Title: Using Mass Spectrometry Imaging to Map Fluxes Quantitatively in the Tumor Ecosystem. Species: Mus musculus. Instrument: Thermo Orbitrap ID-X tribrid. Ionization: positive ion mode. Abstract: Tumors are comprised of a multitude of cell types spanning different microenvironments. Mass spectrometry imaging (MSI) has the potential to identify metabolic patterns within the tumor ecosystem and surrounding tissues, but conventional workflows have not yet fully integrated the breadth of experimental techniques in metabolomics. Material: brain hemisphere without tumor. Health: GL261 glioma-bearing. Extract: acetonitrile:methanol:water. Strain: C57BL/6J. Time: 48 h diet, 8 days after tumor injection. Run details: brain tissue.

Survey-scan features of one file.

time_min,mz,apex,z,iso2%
0.48,202.078,4.5e3,-,-
0.58,102.128,4.3e4,-,-
0.58,127.073,3.1e4,-,-
0.58,138.091,1.8e4,-,-
0.58,88.112,1.4e4,-,-
0.58,93.045,1.1e4,-,-
0.58,158.154,1.0e4,-,-
0.58,123.080,9.8e3,-,-
0.58,102.127,7.7e3,-,-
0.58,171.149,4.4e3,-,-
0.58,194.117,3.8e3,-,-
0.61,239.139,4.4e4,-,-
0.61,91.028,4.1e4,1,-
0.61,194.084,2.6e4,-,-
0.61,665.583,2.2e4,1,-
0.61,130.159,2.1e4,-,-
0.61,136.062,1.8e4,-,-
0.61,202.180,1.3e4,-,-
0.61,268.104,1.1e4,-,-
0.61,145.134,9.4e3,-,-
0.61,132.055,7.8e3,-,-
0.61,651.567,7.5e3,-,-
0.61,83.060,7.3e3,-,-
0.61,118.065,5.8e3,-,-
0.61,80.024,5.4e3,-,-
0.61,172.116,4.9e3,-,-
0.61,80.037,4.7e3,-,-
0.61,116.037,4.7e3,-,-
0.61,75.010,4.5e3,-,-
0.61,206.154,3.8e3,-,-
0.61,193.133,3.7e3,-,-
0.61,151.061,3.2e3,-,-
0.61,536.165,2.9e3,-,-
0.65,122.095,2.4e4,-,-
0.65,550.629,1.6e4,1,-
0.65,99.055,4.8e3,-,-
0.68,385.274,5.8e4,-,-
0.68,860.541,5.1e4,-,-
0.68,742.538,4.1e4,-,-
0.68,380.337,1.5e4,-,-
0.68,133.063,1.1e4,-,-
0.68,104.036,7.7e3,-,-
0.68,282.279,7.5e3,-,-
0.68,403.233,5.6e3,-,-
0.70,440.268,5.3e4,-,-
0.73,105.045,6.4e4,-,-
0.73,104.037,4.7e4,-,-
0.73,114.066,3.8e4,-,-
0.76,818.606,6.4e4,-,-
0.76,84.733,5.1e4,-,-
0.76,80.049,4.1e4,-,-
0.79,766.574,6.7e4,-,-
0.79,778.539,4.5e4,-,-
0.79,788.523,4.3e4,-,-
0.79,770.604,4.2e4,-,-
0.79,728.603,4.1e4,-,-
0.79,769.593,4.1e4,-,-
0.79,106.053,2.6e4,-,-
0.82,772.585,6.3e4,-,-
0.82,361.274,6.2e4,-,-
0.82,754.539,5.3e4,-,-
0.82,576.411,5.2e4,-,-
0.82,828.690,4.6e4,-,-
0.82,620.436,4.4e4,-,-
0.82,759.637,4.3e4,-,-
0.82,87.511,4.2e4,-,-
0.82,538.012,4.1e4,-,-
0.82,704.523,3.8e4,-,-
0.84,532.384,6.6e4,-,-
0.84,731.578,5.4e4,-,-
0.84,508.660,5.2e4,-,-
0.84,721.557,5.1e4,-,-
0.84,790.575,5.0e4,-,-
0.84,89.619,4.8e4,-,-
0.84,190.396,4.6e4,-,-
0.84,350.326,3.7e4,-,-
0.87,621.303,6.1e4,-,-
0.87,397.201,5.9e4,-,-
0.87,800.660,5.5e4,-,-
0.87,301.164,5.0e4,-,-
0.87,687.432,4.4e4,-,-
0.87,195.642,3.3e4,-,-
0.87,91.054,2.9e4,-,-
0.87,291.253,2.7e4,-,-
0.90,523.001,6.2e4,-,-
0.90,307.248,4.5e4,-,-
0.90,478.974,4.1e4,-,-
0.90,135.080,3.5e4,-,-
0.93,221.175,6.6e4,-,-
0.93,295.118,6.4e4,-,-
0.93,228.196,5.2e4,-,-
0.93,309.227,4.6e4,-,-
0.93,537.677,4.3e4,-,-
0.93,123.080,4.3e4,-,-
0.93,450.357,4.2e4,-,-
0.93,546.356,3.3e4,-,-
0.93,452.374,3.3e4,-,-
0.96,485.431,6.8e4,-,-
0.96,476.306,6.7e4,-,-
0.96,454.389,5.9e4,-,-
0.96,564.359,5.2e4,-,-
0.96,227.164,4.9e4,-,-
0.96,107.070,2.4e4,-,-
0.98,438.298,6.8e4,-,-
0.98,268.175,5.0e4,-,-
0.98,371.326,2.4e4,-,-
1.01,394.295,5.9e4,-,-
1.01,114.066,5.5e4,-,-
1.01,396.311,4.3e4,-,-
1.01,386.326,2.2e4,-,-
1.01,124.084,1.9e4,-,-
1.04,468.308,4.2e4,-,-
1.04,884.544,2.7e4,-,-
1.04,144.982,2.5e4,-,-
1.04,482.360,2.3e4,-,-
1.04,658.541,1.6e4,-,-
1.07,195.119,6.1e4,-,-
1.07,138.091,4.9e4,-,-
1.07,734.550,4.9e4,-,-
1.07,105.045,4.7e4,-,-
1.07,662.572,4.4e4,-,-
1.07,118.065,3.7e4,-,-
1.07,783.547,3.6e4,-,-
1.07,634.540,2.3e4,-,-
1.07,199.180,1.5e4,-,-
1.10,171.111,3.5e4,-,-
1.10,616.177,2.7e4,-,-
1.10,660.556,1.7e4,-,-
1.10,90.091,1.3e4,-,-
1.13,146.980,5.9e4,-,-
1.13,102.128,5.8e4,-,-
1.13,139.050,5.2e4,-,-
1.13,132.102,1.8e4,-,-
1.13,234.077,1.5e4,-,-
1.13,638.572,1.4e4,-,-
1.13,96.044,1.3e4,-,-
1.13,213.095,1.3e4,-,-
1.13,772.584,1.2e4,-,-
1.16,790.558,3.7e4,1,-
1.16,839.564,2.2e4,-,-
1.16,703.547,1.6e4,-,-
1.16,812.654,1.3e4,-,-
1.16,99.055,9.2e3,-,-
1.16,88.076,6.5e3,-,-
1.19,812.545,2.7e4,-,-
1.19,550.629,2.2e4,1,-
1.19,88.112,1.8e4,-,-
1.19,241.155,1.4e4,-,-
1.19,663.454,1.3e4,-,-
1.19,735.544,1.3e4,-,-
1.19,131.118,8.0e3,-,-
1.22,814.687,1.5e4,-,-
1.22,781.593,7.6e3,-,-
1.22,283.175,6.0e3,-,-
1.25,124.057,4.8e4,-,-
1.25,96.044,2.5e4,-,-
1.25,185.128,1.9e4,-,-
1.25,756.590,1.6e4,-,-
1.25,840.574,1.4e4,-,-
1.25,210.134,8.3e3,-,-
1.25,532.384,8.1e3,-,-
1.25,424.363,6.8e3,-,-
1.28,119.060,2.5e4,-,-
1.28,121.086,1.0e4,-,-
1.28,168.123,6.4e3,-,-
1.28,732.531,6.2e3,-,-
1.32,124.052,2.8e4,-,-
1.32,537.260,1.2e4,-,-
1.32,769.592,6.1e3,-,-
1.35,90.021,7.8e3,-,-
1.35,403.232,7.0e3,-,-
1.35,86.060,6.7e3,-,-
1.35,93.034,5.3e3,-,-
1.38,173.478,4.1e4,-,-
1.38,106.052,1.6e4,-,-
1.38,133.063,1.3e4,-,-
1.38,118.086,1.1e4,-,-
1.38,748.585,5.8e3,-,-
1.38,812.522,5.1e3,-,-
1.41,119.060,1.9e4,-,-
1.41,74.096,1.4e4,-,-
1.41,145.133,1.4e4,-,-
1.41,158.154,1.1e4,-,-
1.41,344.228,6.5e3,-,-
1.41,788.523,5.6e3,-,-
1.41,795.571,4.6e3,-,-
1.41,432.280,4.2e3,-,-
1.44,152.082,3.7e3,-,-
1.47,122.095,3.4e4,-,-
1.47,116.143,1.4e4,-,-
1.47,754.573,6.1e3,-,-
1.47,735.552,5.5e3,-,-
1.50,83.060,9.6e3,-,-
1.50,86.060,4.9e3,-,-
1.54,89.060,3.3e4,-,-
1.54,88.112,1.7e4,-,-
1.54,121.086,1.0e4,-,-
1.54,117.091,6.1e3,-,-
1.54,332.185,6.0e3,-,-
1.54,152.100,5.7e3,-,-
